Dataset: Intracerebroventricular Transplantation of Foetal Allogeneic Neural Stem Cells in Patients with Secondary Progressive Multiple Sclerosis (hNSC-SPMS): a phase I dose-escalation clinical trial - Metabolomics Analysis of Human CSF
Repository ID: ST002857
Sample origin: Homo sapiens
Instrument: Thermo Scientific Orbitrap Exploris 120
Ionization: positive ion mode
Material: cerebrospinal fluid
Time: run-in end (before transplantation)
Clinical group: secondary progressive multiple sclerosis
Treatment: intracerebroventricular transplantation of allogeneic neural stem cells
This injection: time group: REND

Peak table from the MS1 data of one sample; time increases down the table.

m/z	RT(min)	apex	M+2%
838.6322	2.12	1.0e5	-
800.6730	2.12	8.0e4	-
764.5584	2.12	6.9e4	-
304.8943	2.12	6.7e4	-
775.6048	2.12	6.5e4	-
828.5538	2.12	6.4e4	-
720.5547	2.12	4.9e4	-
83.0605	2.13	6.5e5	-
263.0562	2.13	5.1e5	-
706.5387	2.13	3.2e5	-
771.6098	2.13	9.8e4	-
706.5938	2.13	8.7e4	-
813.0529	2.13	6.6e4	-
427.2609	2.13	6.1e4	-
736.5765	2.13	5.9e4	-
433.7995	2.13	5.4e4	-
151.1117	2.13	3.9e5	-
109.0650	2.13	2.0e5	-
151.1230	2.13	1.4e5	-
780.1910	2.13	6.3e4	-
716.5592	2.13	5.5e4	-
90.0551	2.13	5.2e4	-
279.0934	2.14	7.8e5	-
313.2374	2.14	5.3e5	-
241.0743	2.14	1.8e5	-
112.5196	2.14	5.7e4	-
185.1169	2.14	5.4e4	-
110.5219	2.14	6.6e5	-
352.2911	2.14	4.4e5	-
209.1536	2.14	1.9e5	-
397.3327	2.14	1.1e5	-
404.3007	2.14	5.6e4	-
742.1972	2.14	4.7e4	-
299.1041	2.15	3.6e5	-
105.9537	2.15	3.5e5	-
304.2999	2.15	3.3e5	-
130.5334	2.15	3.0e5	-
215.1641	2.15	1.6e5	-
150.0913	2.15	9.6e4	-
357.8031	2.15	6.4e4	-
258.2791	2.15	6.4e4	-
155.9925	2.15	6.0e4	-
89.0084	2.15	5.5e4	-
169.1223	2.15	5.0e4	-
109.5243	2.15	4.9e4	-
103.9555	2.15	6.8e5	-
192.1383	2.15	2.7e5	-
97.5145	2.15	1.9e5	-
197.1535	2.15	8.0e4	-
350.3419	2.15	6.9e4	-
406.8397	2.15	5.7e4	-
431.0680	2.16	2.7e5	19
365.2988	2.16	1.3e5	-
88.5092	2.16	1.1e5	-
125.0962	2.16	6.5e4	-
181.1222	2.16	6.5e4	-
821.6251	2.16	5.4e4	-
113.0711	2.16	4.0e5	-
109.0226	2.16	4.0e5	-
489.0713	2.16	3.2e5	21
356.2937	2.16	2.7e5	-
797.0844	2.16	1.5e5	-
77.9988	2.16	1.1e5	-
87.0918	2.16	9.7e4	-
409.2560	2.16	9.6e4	-
243.1955	2.16	5.6e4	-
757.0547	2.16	5.3e4	-
787.6680	2.16	4.8e4	-
343.7875	2.16	7.3e5	-
776.2328	2.16	2.3e5	-
165.1386	2.16	1.9e5	-
110.5205	2.16	1.9e5	-
299.1829	2.16	1.9e5	-
782.1896	2.16	1.2e5	-
163.9905	2.16	7.6e4	-
353.2992	2.16	6.3e4	-
294.2275	2.16	5.3e4	-
111.1170	2.17	6.2e5	-
173.1649	2.17	6.1e5	-
311.1854	2.17	4.1e5	-
794.5683	2.17	4.0e5	-
781.1884	2.17	1.3e5	-
809.0852	2.17	1.2e5	-
806.0609	2.17	8.5e4	-
704.1937	2.17	7.4e4	-
359.0286	2.17	7.3e4	-
820.0759	2.17	6.4e4	-
705.1943	2.17	6.0e4	-
821.0852	2.17	5.8e4	-
669.1563	2.17	5.3e4	-
779.2314	2.17	4.9e4	-
782.0617	2.17	4.7e5	-
769.5607	2.17	3.4e5	-
781.0533	2.17	3.2e5	-
784.0777	2.17	3.1e5	-
793.5601	2.17	2.8e5	-
792.5525	2.17	2.4e5	-
118.5278	2.17	2.1e5	-
808.0772	2.17	1.3e5	-
384.3250	2.17	1.1e5	-
68.9935	2.17	9.3e4	-
112.5279	2.17	8.2e4	-
709.1485	2.17	6.7e4	-
397.8345	2.17	5.2e4	-
366.3068	2.17	5.0e4	-
209.1536	2.18	3.6e5	-
205.0171	2.18	1.8e5	-
406.3381	2.18	1.1e5	-
370.3093	2.18	6.1e4	-
235.1305	2.18	2.5e5	-
398.8423	2.18	7.3e4	-
613.8504	2.19	2.6e5	-
87.0041	2.19	4.4e4	-
119.0845	2.19	7.5e5	-
295.1177	2.19	6.7e5	-
373.0806	2.19	6.5e5	22
488.3008	2.19	5.5e5	-
276.0956	2.19	4.7e5	-
453.1676	2.19	4.6e5	-
299.1489	2.19	4.6e5	-
356.0689	2.19	4.3e5	-
119.0859	2.19	4.0e5	-
357.0668	2.19	3.5e5	-
135.0805	2.19	3.4e5	-
165.0758	2.19	3.4e5	-
494.2540	2.19	2.2e5	-
505.1812	2.19	2.2e5	-
119.0868	2.19	1.4e5	-
515.1360	2.19	1.3e5	-
149.0233	2.19	1.1e5	-
483.2491	2.19	8.7e4	-
586.3536	2.19	8.6e4	-
244.0743	2.19	8.6e4	-
445.0107	2.19	8.1e4	-
703.2143	2.19	4.8e4	-
295.1904	2.20	5.1e5	-
271.1880	2.20	4.7e5	-
105.9537	2.20	3.3e5	-
243.5221	2.20	2.3e5	-
266.1387	2.20	2.1e5	-
391.0915	2.20	1.6e5	-
151.1118	2.20	1.3e5	-
223.0089	2.20	1.1e5	-
183.9878	2.20	7.1e4	-
199.1692	2.20	4.4e4	-
111.5221	2.20	9.9e4	-
369.2634	2.20	4.9e4	-
185.1356	2.21	6.4e5	-
167.1251	2.21	3.7e5	-
171.1379	2.21	2.9e5	-
420.7639	2.21	2.0e5	-
153.1274	2.21	6.9e4	-
478.3296	2.21	5.0e4	-
798.0313	2.21	5.0e4	-
413.2876	2.21	1.1e5	-
298.3469	2.21	9.1e4	-
179.0927	2.22	7.3e4	-
188.0921	2.22	6.0e5	-
114.0735	2.22	4.8e5	-
124.0870	2.22	4.1e5	-
167.0554	2.22	2.5e5	-
83.0604	2.22	2.1e5	-
771.0699	2.22	1.8e5	-
190.0714	2.22	1.0e5	-
163.0978	2.22	8.1e4	-
189.0917	2.22	6.5e4	-
444.7636	2.22	4.8e4	-
522.3556	2.22	4.8e4	-
405.7502	2.22	4.6e4	-
783.0696	2.23	2.2e5	-
179.1066	2.23	1.9e5	-
149.0448	2.23	1.3e5	-
103.9554	2.23	6.7e5	-
113.0711	2.23	4.9e5	-
105.9536	2.23	3.1e5	-
137.1326	2.23	1.7e5	-
323.1466	2.23	5.1e4	-
798.0924	2.23	4.6e4	-
335.2194	2.24	4.6e4	-
794.5674	2.24	3.2e5	-
329.2688	2.24	1.1e5	-
369.2613	2.24	6.7e4	-
212.2009	2.25	2.9e5	-
782.0615	2.25	2.8e5	-
784.0778	2.25	2.0e5	-
771.5730	2.25	1.3e5	-
820.5834	2.25	7.5e4	-
791.2491	2.25	6.4e4	-
408.7589	2.25	5.1e4	-
795.2040	2.25	5.0e4	-
99.0138	2.25	1.3e5	-
281.1384	2.25	1.2e5	-
505.0871	2.25	1.1e5	25
269.1748	2.26	3.5e5	-
235.1329	2.26	1.3e5	-
180.9898	2.26	1.3e5	-
799.0384	2.26	7.1e4	-
141.9587	2.27	7.5e5	-
298.0820	2.27	5.9e5	-
224.0632	2.27	5.5e5	-
